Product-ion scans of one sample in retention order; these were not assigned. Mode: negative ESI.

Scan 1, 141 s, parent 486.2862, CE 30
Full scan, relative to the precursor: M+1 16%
486.3692 6 / 486.2863 999

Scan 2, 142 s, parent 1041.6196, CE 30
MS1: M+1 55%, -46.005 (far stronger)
522.2836 131 / 435.2519 600 / 171.0064 47 / 152.9958 999

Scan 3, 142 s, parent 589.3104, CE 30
525.5272 55 / 477.2818 78 / 444.8495 55 / 290.9213 48 / 280.2365 999 / 279.2331 751 / 211.8120 46 / 115.1255 44

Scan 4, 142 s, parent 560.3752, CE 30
476.2783 58 / 279.2331 999 / 148.8500 42 / 148.8390 68 / 148.8279 68

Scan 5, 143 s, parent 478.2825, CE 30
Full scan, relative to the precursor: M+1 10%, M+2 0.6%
281.2395 999 / 280.2367 555 / 279.2334 539 / 171.0065 59 / 152.9959 71

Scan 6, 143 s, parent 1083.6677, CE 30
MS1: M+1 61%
504.3100 437 / 279.2331 999

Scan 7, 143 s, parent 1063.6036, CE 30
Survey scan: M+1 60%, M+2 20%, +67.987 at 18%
544.2663 53 / 476.2785 464 / 279.2332 999

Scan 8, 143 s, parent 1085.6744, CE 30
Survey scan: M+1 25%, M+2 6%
506.3167 186 / 505.3134 346 / 504.3100 260 / 281.2397 168 / 280.2366 720 / 279.2332 999

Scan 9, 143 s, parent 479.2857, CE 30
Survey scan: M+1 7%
405.2611 56 / 282.2422 735 / 281.2395 547 / 280.2365 999 / 279.2332 298 / 171.0065 123 / 152.9958 152 / 78.9590 62

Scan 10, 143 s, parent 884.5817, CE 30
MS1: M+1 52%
476.2787 104 / 279.2331 999

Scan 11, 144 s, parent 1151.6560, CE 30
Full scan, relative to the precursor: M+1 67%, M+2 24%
504.3103 166 / 390.0040 86 / 327.7255 78 / 322.1483 80 / 279.2337 310 / 112.9856 999

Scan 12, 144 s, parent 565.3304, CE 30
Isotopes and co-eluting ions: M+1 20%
505.3139 123 / 280.2365 999 / 279.2341 542

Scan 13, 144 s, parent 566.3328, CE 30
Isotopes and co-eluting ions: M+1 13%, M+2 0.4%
506.3160 209 / 281.2394 999 / 280.2366 935 / 279.2333 894

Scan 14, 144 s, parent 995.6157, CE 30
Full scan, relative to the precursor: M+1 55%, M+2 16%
476.2787 158 / 279.2332 999

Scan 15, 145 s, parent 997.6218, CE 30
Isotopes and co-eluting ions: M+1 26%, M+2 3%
478.2912 154 / 477.2820 180 / 476.2795 109 / 281.2395 255 / 280.2365 872 / 279.2332 999 / 214.0486 42 / 152.9959 72

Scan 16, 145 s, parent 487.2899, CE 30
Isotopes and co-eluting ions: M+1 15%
487.2894 999 / 279.2331 10 / 173.4926 11 / 173.4831 10

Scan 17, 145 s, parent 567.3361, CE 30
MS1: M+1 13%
507.3185 179 / 282.2422 443 / 281.2395 590 / 280.2366 999 / 279.2331 415 / 158.9756 97 / 100.9336 150

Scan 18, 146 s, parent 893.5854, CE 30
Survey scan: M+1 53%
485.2831 999

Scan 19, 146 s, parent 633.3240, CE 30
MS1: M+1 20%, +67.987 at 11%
485.2820 61 / 280.2363 57 / 279.2329 72 / 113.9888 73 / 112.9855 999

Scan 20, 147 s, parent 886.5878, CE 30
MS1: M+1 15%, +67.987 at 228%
478.2918 197 / 477.2818 152 / 476.2780 79 / 408.2961 40 / 281.2397 277 / 280.2367 905 / 279.2332 999

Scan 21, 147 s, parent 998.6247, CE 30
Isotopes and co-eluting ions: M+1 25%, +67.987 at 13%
971.2053 86 / 846.7888 86 / 787.1431 103 / 602.0479 82 / 508.1397 80 / 479.2923 100 / 478.2901 313 / 477.2826 119 / 476.2775 170 / 409.9866 86 / 405.8711 91 / 281.2393 387 / 280.2364 930 / 279.2332 999 / 174.1266 89 / 152.9959 122 / 115.8476 89 / 77.0646 74

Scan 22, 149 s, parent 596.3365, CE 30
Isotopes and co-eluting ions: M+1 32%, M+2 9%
596.3366 999 / 485.2811 41 / 412.2909 35 / 392.8690 36 / 376.1881 54 / 375.1801 491 / 362.1720 145 / 316.0518 59 / 315.0494 83 / 280.2365 230 / 279.2328 196 / 276.1606 70 / 266.0557 38 / 247.2912 34 / 241.0120 88 / 221.1546 135 / 155.0336 170 / 152.9958 266

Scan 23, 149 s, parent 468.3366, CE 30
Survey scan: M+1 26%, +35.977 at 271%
279.2332 999

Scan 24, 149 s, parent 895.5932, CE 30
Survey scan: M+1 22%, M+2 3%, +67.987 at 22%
487.2896 614 / 486.2863 999 / 485.2829 382

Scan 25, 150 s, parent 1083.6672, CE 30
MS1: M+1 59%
504.3100 716 / 279.2331 999 / 224.0695 44

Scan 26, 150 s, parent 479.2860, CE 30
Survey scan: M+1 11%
405.2617 48 / 282.2422 761 / 281.2395 595 / 280.2366 999 / 279.2333 299 / 198.0424 42 / 171.0067 118 / 152.9958 132 / 78.9590 62

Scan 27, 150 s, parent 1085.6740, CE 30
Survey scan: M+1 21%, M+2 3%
933.9094 45 / 793.1545 54 / 531.5134 47 / 506.3147 251 / 505.3131 629 / 504.3103 438 / 485.2830 101 / 378.9790 49 / 281.2401 178 / 280.2365 691 / 279.2332 999

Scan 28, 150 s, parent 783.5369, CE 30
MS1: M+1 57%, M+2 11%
485.2830 999

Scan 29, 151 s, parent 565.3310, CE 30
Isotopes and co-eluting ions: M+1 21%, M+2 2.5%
505.3137 262 / 280.2365 999 / 279.2337 542 / 224.0696 61

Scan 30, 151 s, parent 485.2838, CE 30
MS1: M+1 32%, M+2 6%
485.3663 7 / 485.2834 999 / 485.2174 5 / 485.2009 7

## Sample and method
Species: Helicoverpa armigera
Instrument: Thermo Fusion Tribrid Orbitrap
Study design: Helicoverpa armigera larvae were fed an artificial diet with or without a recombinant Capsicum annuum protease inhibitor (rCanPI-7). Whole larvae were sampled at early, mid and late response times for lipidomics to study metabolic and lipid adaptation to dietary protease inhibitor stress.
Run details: material: whole larvae; treatment: artificial diet with rCanPI-7 protease inhibitor; medium: artificial diet; time: mid response (12-24 h); method: negative mode
Study: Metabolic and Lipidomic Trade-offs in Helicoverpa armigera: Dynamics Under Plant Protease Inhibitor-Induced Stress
